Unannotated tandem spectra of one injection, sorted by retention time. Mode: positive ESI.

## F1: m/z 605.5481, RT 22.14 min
135.0885 47
137.1009 38
149.0811 34
151.0967 41
163.0865 23
165.1168 32
247.2259 114
249.2356 49
265.2062 583
267.1985 198
321.2044 96
531.5319 94
586.5796 44
605.5421 1000

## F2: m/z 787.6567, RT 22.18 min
184.0274 1000
185.0230 192
186.0275 52
769.6096 155

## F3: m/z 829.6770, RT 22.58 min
184.0435 1000
705.5266 36
769.5717 29
770.5958 21
785.6322 51
786.6165 28
800.4935 20
811.6491 330
829.6833 23

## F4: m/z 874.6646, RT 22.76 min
184.0216 201
526.2867 46
690.5435 31
813.8453 126
814.6074 1000
815.5128 413

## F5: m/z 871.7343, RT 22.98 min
633.3759 87
687.8308 127
688.5121 1000
689.4405 56
753.5306 26
759.6280 29
811.5690 35
812.5180 465
813.6259 88
819.5872 23
825.5952 31
835.7930 36
842.1188 32
853.6735 46

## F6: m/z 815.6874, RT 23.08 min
184.0427 1000
185.0504 224
186.0511 64
796.6611 59
797.6667 211

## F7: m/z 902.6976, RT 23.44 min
183.9969 1000
550.3778 21
592.4878 78
719.8015 35
841.7800 41
842.6841 349
843.7125 130
883.7813 20
884.7759 29
902.7098 116

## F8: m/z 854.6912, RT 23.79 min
184.0466 1000
185.0233 107
794.6447 110
795.6307 84
854.6987 151

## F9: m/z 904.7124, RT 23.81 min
184.0482 1000
531.5145 29
575.4280 33
592.5115 34
618.6020 81
631.5834 31
721.7277 46
843.6750 81
844.7158 503
845.6788 136
851.7682 48
869.7847 138
886.7577 63
887.7472 68

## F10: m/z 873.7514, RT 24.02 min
180.8064 32
181.8076 34
184.0733 1000
185.0768 135
186.0775 95
299.3318 31
418.8976 34
420.6526 35
487.8297 37
626.0957 36
635.3819 63
690.5458 107
755.5971 41
778.6288 36

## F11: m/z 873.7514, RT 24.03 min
184.1824 169
576.6979 121
599.5696 198
633.6230 130
634.5460 168
635.4749 1000
690.5509 925
814.7831 396
815.6528 140
837.8558 528
838.8674 294
854.9534 417
855.7847 953
856.8052 261

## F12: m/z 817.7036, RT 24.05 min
184.0748 1000
185.0558 222
186.0325 51
798.7706 116
799.7552 194

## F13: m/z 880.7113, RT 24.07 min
184.0049 1000
184.9814 33
592.4438 41
596.4426 46
597.5022 93
598.4645 108
599.4698 120
600.5021 33
696.5688 72
697.5449 62
820.5295 39
821.5403 36
861.6685 96
862.7837 45

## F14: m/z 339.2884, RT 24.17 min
81.0899 136
83.0866 96
95.1243 207
97.0992 121
109.0995 153
121.1099 204
123.1177 79
135.0832 243
149.1244 161
163.1685 111
165.1567 80
247.2294 509
265.2473 1000
321.2926 174

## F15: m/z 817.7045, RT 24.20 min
124.9995 44
146.9817 23
184.0732 1000
185.0767 183
186.0775 63
758.5810 357
817.7117 37

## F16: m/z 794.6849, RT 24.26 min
184.0735 342
252.2689 119
253.2723 40
264.2686 1000
265.2719 346
282.2794 107
283.2825 39
368.3889 23
616.6398 29
617.6430 42
633.6375 25

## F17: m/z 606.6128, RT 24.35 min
236.2375 474
237.2407 383
252.2690 130
253.2723 121
254.2480 91
255.2514 74
264.2687 1000
265.2718 967
266.2842 566
282.2792 221
283.2824 222
284.2957 78
340.3575 242
588.6073 285

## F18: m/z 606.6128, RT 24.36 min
237.2778 95
265.2798 303
266.2512 98
282.2611 33
283.2737 33
284.3124 21
340.3665 37
341.3450 33
575.6007 140
576.5977 24
587.6481 1000
588.5420 363

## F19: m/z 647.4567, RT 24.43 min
147.1171 13
189.1642 13
291.1147 11
347.1777 61
348.1810 12
385.2300 22
386.2332 6
403.2404 17
441.2926 169
442.2954 50
479.2712 5
591.3970 40
592.4005 16
647.4592 1000

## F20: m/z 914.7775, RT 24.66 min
184.0747 34
335.2192 35
337.2349 1000
338.2372 141
577.5177 127
578.5275 35
599.5018 51
631.4905 794
632.4956 260
657.5061 910
658.5097 356
856.6069 28
868.6157 51

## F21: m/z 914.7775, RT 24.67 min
337.1618 165
599.4870 125
600.4547 317
601.5199 324
615.4918 208
616.4963 400
617.4876 481
631.4541 250
632.4734 140
657.4980 353
658.4639 245
879.7363 209
896.8790 194
897.7101 1000

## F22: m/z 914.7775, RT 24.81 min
184.0717 63
311.2199 82
335.2111 40
337.2353 121
615.4960 38
617.5018 77
631.4886 308
632.4957 106
657.5027 131
658.5062 55
715.8242 40
856.6158 42
868.6100 45
914.7736 1000

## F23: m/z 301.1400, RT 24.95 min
159.2007 91
169.1587 53
171.0465 94
203.1251 76
209.2652 72
213.1985 49
215.1922 54
241.2402 102
244.1605 47
245.1701 540
265.3075 192
269.2686 112
283.1720 1000
284.0871 58

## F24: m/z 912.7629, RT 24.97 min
589.5189 30
591.4964 330
597.4850 34
599.5007 388
601.4962 50
613.4803 113
615.4980 581
617.5058 48
639.4816 179
769.5842 28
795.7501 22
877.7345 323
895.6420 1000

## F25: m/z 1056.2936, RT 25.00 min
266.9514 214
281.0988 368
340.9927 214
355.0706 1000
356.0631 436
357.0307 528
428.9991 475
429.9868 321
431.0756 364
503.0872 262
504.1112 190
505.1155 221
1037.8032 199
1039.1122 315

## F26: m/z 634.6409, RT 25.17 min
265.2640 446
266.2230 105
282.3105 56
283.2950 54
368.4062 45
369.3950 44
603.6448 148
604.6329 44
615.6781 1000
616.5478 434

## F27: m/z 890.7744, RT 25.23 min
575.5478 153
576.5244 334
577.5313 293
578.5120 102
589.5037 88
590.5341 191
591.5013 332
592.5078 170
593.5169 195
615.5490 137
616.5403 494
617.5345 597
872.9716 250
873.7766 1000

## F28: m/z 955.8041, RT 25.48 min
627.5319 31
628.6016 59
634.4854 64
654.5714 42
870.7479 227
894.6641 52
895.7823 390
896.8046 186
897.7583 1000
910.7151 48
920.6971 38
936.8374 36
937.7670 66
938.6913 93

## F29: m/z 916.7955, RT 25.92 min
311.3082 36
571.4735 58
595.5038 119
597.4932 131
599.5745 87
601.5625 343
603.5339 93
615.5496 61
617.5405 531
619.5477 312
645.5082 30
757.6563 55
881.7856 587
899.7465 1000

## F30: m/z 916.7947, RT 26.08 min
285.2296 28
493.3978 32
571.4483 141
595.4580 107
597.4773 116
599.5119 50
601.5162 34
603.5214 357
615.5388 100
617.4798 1000
619.4556 87
773.6083 62
881.7216 365
899.6724 921

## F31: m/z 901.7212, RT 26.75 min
599.5115 58
601.5034 30
602.4998 20
603.5051 19
619.4730 142
621.4513 727
622.4025 27
623.4429 151
883.6879 84
884.7307 30
901.7183 1000

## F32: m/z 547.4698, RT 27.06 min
135.0671 166
149.1249 206
163.1509 149
209.1838 141
211.1733 384
237.1758 216
245.2108 275
263.2291 648
265.2282 202
285.2110 384
311.2657 208
319.2664 1000
473.4315 220
547.4680 986

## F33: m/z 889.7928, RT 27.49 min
589.6714 173
590.6577 442
591.5684 374
592.6569 361
593.5436 298
594.5684 197
601.6122 231
602.6225 238
603.6310 213
615.6091 165
854.8680 236
870.9590 147
871.8281 914
872.8604 1000

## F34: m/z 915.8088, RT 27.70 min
592.5717 213
593.6277 285
594.6257 108
601.5691 535
602.5468 470
615.5709 496
616.5979 465
617.5874 423
618.5841 379
627.5679 123
628.6410 105
880.8290 100
897.8656 700
898.8546 1000

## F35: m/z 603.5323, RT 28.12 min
135.1082 113
149.1055 100
163.1350 69
245.2247 79
247.2359 240
263.2014 159
265.2384 944
267.3103 67
319.2314 250
321.2660 190
339.2556 562
341.2642 128
529.4665 202
603.5284 1000

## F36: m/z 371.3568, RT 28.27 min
162.2090 330
190.2081 322
204.2252 358
215.1973 291
216.2071 426
230.2031 343
234.2441 370
243.2269 534
244.2376 1000
258.2353 593
259.2458 321
260.2360 701
274.2169 543
288.2611 625

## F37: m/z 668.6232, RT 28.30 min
233.2417 22
259.9240 26
369.4491 449
370.3431 1000
371.3572 624
650.5311 40
651.6219 89

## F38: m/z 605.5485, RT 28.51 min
135.0575 106
137.1242 69
149.1254 82
151.1378 76
165.1746 62
247.2541 259
249.2463 85
265.2405 1000
266.2361 184
267.2228 330
321.2456 159
341.2917 213
531.4636 117
605.5404 721

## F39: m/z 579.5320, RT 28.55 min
123.1130 59
137.1539 75
151.1654 51
165.1915 35
221.2268 42
239.2267 359
240.2423 74
247.2310 35
248.2593 39
249.2772 41
265.2717 160
266.3055 168
267.2674 216
579.5405 1000

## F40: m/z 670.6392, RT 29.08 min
303.2607 646
369.3167 490
370.4293 1000
371.3573 670
397.2835 124
523.6064 153
536.6381 87
555.4194 272
611.4877 167
634.4002 156
635.6296 106
641.5484 85
652.5674 829
653.5074 454

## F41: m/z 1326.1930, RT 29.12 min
674.7274 224
937.8401 308
1265.2167 300
1266.0239 337
1268.5941 310
1272.9015 229
1280.5140 239
1285.1661 317
1294.9148 446
1295.9283 723
1306.7810 533
1307.8903 1000
1308.8385 676
1317.0872 384

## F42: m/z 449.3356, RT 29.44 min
141.1552 706
143.1788 114
289.2588 143
290.1628 812
291.2180 789
293.2001 112
308.2986 176
309.2318 405
389.3373 105
391.1598 150
393.1681 168
431.3995 273
432.3803 133
449.3404 1000

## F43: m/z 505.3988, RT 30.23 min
253.0571 269
329.3420 134
363.0604 99
419.2733 101
423.1285 100
445.3766 366
446.6721 106
447.3808 385
461.0018 105
463.0214 95
469.3439 196
487.3534 582
488.2948 219
496.9641 1000

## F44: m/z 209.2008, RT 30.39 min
139.0618 317
149.0097 1000
152.1948 31
153.0971 49
167.0414 448
182.1883 343
191.0302 878

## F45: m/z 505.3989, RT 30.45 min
252.9666 149
329.3602 297
388.7249 176
420.0866 228
421.0276 155
422.8806 165
445.1693 339
445.9213 155
447.0041 353
460.9708 186
486.7681 176
487.5835 587
488.5345 228
497.1431 1000

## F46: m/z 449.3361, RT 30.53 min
85.1135 348
141.0433 724
142.1487 687
143.1276 151
289.0718 374
290.1004 887
291.2334 1000
308.2321 187
309.1143 275
389.1075 224
391.1069 223
393.1382 225
431.3744 336
449.3341 859

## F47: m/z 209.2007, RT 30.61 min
100.1231 68
139.0989 243
149.0300 1000
153.1478 33
166.1417 33
167.0147 500
182.1670 225
190.9881 815

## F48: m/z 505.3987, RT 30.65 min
252.9697 113
420.0434 141
420.9132 206
422.8705 139
429.3694 95
445.1404 315
445.8554 125
447.0459 322
448.2310 101
459.2530 136
469.3344 176
487.4083 743
488.4262 283
496.9241 1000

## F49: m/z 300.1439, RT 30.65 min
123.1278 262
124.9805 690
135.9054 99
139.1815 307
149.0196 107
156.1704 202
195.1195 274
196.2375 165
238.2789 110
240.0692 1000
283.2701 659

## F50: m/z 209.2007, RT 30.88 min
100.1269 85
139.1379 309
149.0496 1000
152.1185 23
153.1614 37
167.0287 498
182.1475 271
190.9934 870

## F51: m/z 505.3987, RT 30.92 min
174.1908 146
389.0153 166
419.9735 172
421.0753 332
445.2345 288
446.0911 221
447.0900 553
461.4239 171
469.2704 153
486.4373 203
487.4254 1000
488.3129 196
496.8025 858
497.4079 521

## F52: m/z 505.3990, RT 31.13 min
329.2990 138
349.0946 139
387.0725 145
419.8947 154
420.9613 173
445.0333 435
445.8656 158
447.1037 552
460.8985 103
469.0760 210
487.4534 500
488.4088 99
496.7799 1000
497.4667 303

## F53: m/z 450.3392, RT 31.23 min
290.1768 297
292.1781 595
332.0737 288
334.1336 366
364.9342 587
367.9026 349
368.9867 306
390.0255 632
391.4046 868
392.2037 393
392.9476 387
394.1593 274
432.3033 1000
433.4044 624

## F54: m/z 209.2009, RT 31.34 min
100.0792 67
139.1219 247
149.0293 1000
153.0862 36
167.0464 482
182.2233 222
191.0286 845

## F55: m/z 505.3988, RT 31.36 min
174.1443 193
252.9761 177
389.1495 267
419.9864 138
420.8575 185
445.0659 334
446.1368 275
447.2540 375
463.0579 259
469.2047 121
487.3460 771
488.3163 242
496.2325 219
497.0897 1000

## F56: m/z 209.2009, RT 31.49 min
139.1037 244
148.9925 1000
153.1537 50
166.9533 546
182.2029 292
191.0098 875

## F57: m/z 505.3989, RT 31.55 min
253.0879 141
386.8446 126
388.7220 178
420.2762 225
429.2019 251
445.3304 420
447.0757 472
448.0026 139
459.1877 131
486.2756 264
487.3314 814
488.2683 263
496.7829 1000
497.3834 216

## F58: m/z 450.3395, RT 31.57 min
142.1523 225
290.2525 220
291.2448 346
292.2884 309
333.0148 234
334.0840 433
346.2457 202
365.0427 545
390.1043 393
391.1861 970
392.0784 490
392.9911 323
432.2043 1000
433.2742 510

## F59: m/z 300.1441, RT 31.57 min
170.9350 119
181.0273 156
209.1795 141
218.2365 117
219.1775 635
239.2881 144
240.1626 87
245.1283 1000
252.1430 147
258.0027 213
272.2999 660

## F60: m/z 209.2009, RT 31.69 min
139.1063 259
149.0092 1000
152.1975 21
153.1596 37
166.9975 563
182.1973 364
190.9776 929

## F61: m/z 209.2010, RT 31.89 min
139.1736 267
149.0330 1000
153.1786 37
167.0414 470
182.1627 314
191.0124 822

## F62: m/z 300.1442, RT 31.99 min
71.0491 131
134.0981 184
160.9240 148
199.9743 290
232.0988 85
240.2735 1000
253.7688 260
282.1993 247
283.1936 819

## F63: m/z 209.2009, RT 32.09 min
139.1198 219
149.0287 1000
153.1672 27
167.0185 484
191.0623 721

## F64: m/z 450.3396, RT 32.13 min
142.1113 236
290.3584 220
310.0653 194
333.1298 230
334.0645 325
364.9539 450
390.2982 639
391.2846 702
392.0140 271
405.9722 313
414.3252 189
432.0877 1000
433.1871 472
434.2249 274

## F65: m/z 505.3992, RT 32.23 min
253.0900 91
385.1716 92
387.1259 110
389.0524 124
411.1904 94
419.7989 114
420.9565 108
445.2563 163
447.0654 403
468.9261 132
486.5840 92
487.4537 572
488.4206 267
496.9029 1000

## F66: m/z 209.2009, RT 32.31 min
100.0893 60
139.0904 309
149.0070 1000
153.1352 53
166.9832 554
182.1825 292
190.9832 944

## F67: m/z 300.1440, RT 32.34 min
127.1095 82
168.1068 251
170.1760 124
212.2505 94
214.2596 269
231.0890 97
240.1953 528
245.1782 298
254.2168 134
270.1155 175
272.2293 1000
281.3224 154

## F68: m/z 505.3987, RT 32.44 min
252.9003 131
387.0189 110
389.1284 127
419.9773 127
420.8315 131
445.1833 405
447.0553 364
463.1214 191
469.4297 126
486.6758 226
487.5030 860
489.0453 135
496.7960 1000
497.4596 226

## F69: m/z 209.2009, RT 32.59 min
139.1039 276
148.9908 1000
153.1765 38
166.2012 38
167.0417 480
191.0801 857

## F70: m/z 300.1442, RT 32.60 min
175.1968 482
180.2258 340
186.0340 431
210.1094 1000
240.1550 242
243.0980 217
244.2002 557
245.1310 904
254.2064 647
257.9139 321
264.0981 446
282.1097 397
283.2883 517

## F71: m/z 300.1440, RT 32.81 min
153.1866 88
156.9581 69
228.1980 87
240.1549 515
240.9328 320
243.0615 114
245.0725 558
253.0683 147
281.3103 295
282.1933 333
283.1309 1000

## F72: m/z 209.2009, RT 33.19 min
139.0681 284
148.9828 1000
166.1907 40
167.0167 520
182.1469 293
190.9937 818

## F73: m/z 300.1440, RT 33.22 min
70.8770 260
137.0160 267
138.9338 323
141.1694 200
150.0892 720
157.1681 87
178.1410 296
239.9722 607
241.2165 903
282.2825 714
283.2477 1000

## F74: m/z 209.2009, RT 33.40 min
139.0944 244
149.0203 1000
153.1498 35
166.9780 529
182.1558 295
190.9866 755

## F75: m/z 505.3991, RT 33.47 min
253.0337 201
386.9882 212
389.0936 203
420.1310 189
420.9876 113
437.0008 142
445.1199 348
446.0818 199
447.1503 428
461.3778 126
469.3910 122
487.4265 299
488.2624 193
497.0003 1000

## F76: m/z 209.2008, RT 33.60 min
139.1466 248
149.0177 1000
153.1755 40
166.9927 516
182.1984 266
191.0024 958

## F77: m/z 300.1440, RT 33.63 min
136.1682 956
168.1300 285
178.0566 195
199.9882 866
216.1729 284
224.0588 522
241.1456 676
243.2951 652
245.1589 652
252.2653 151
257.9885 487
272.2910 886
282.2448 1000
283.1841 659

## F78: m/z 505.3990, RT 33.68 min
252.9939 148
329.2412 148
419.8364 147
420.8834 174
423.9800 128
445.1221 289
447.0842 505
469.0642 109
486.4359 142
487.3304 767
488.3340 332
490.2427 119
496.8783 1000
497.4850 150

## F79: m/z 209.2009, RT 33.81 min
139.0560 258
149.0236 1000
167.0514 440
182.2342 297
190.9753 876

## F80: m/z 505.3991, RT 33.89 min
329.1038 173
363.0860 96
388.8223 142
420.0013 123
420.8687 107
423.0451 94
445.0843 177
446.0318 95
447.0340 324
460.9023 128
469.3960 103
487.1226 395
488.2488 161
496.9434 1000

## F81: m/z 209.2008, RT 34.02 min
139.0806 341
149.0391 1000
167.0391 517
182.1666 326
191.0210 924

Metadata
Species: Homo sapiens
Material: plasma
Method: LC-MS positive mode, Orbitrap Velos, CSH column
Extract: modified Folch chloroform/methanol
Dataset: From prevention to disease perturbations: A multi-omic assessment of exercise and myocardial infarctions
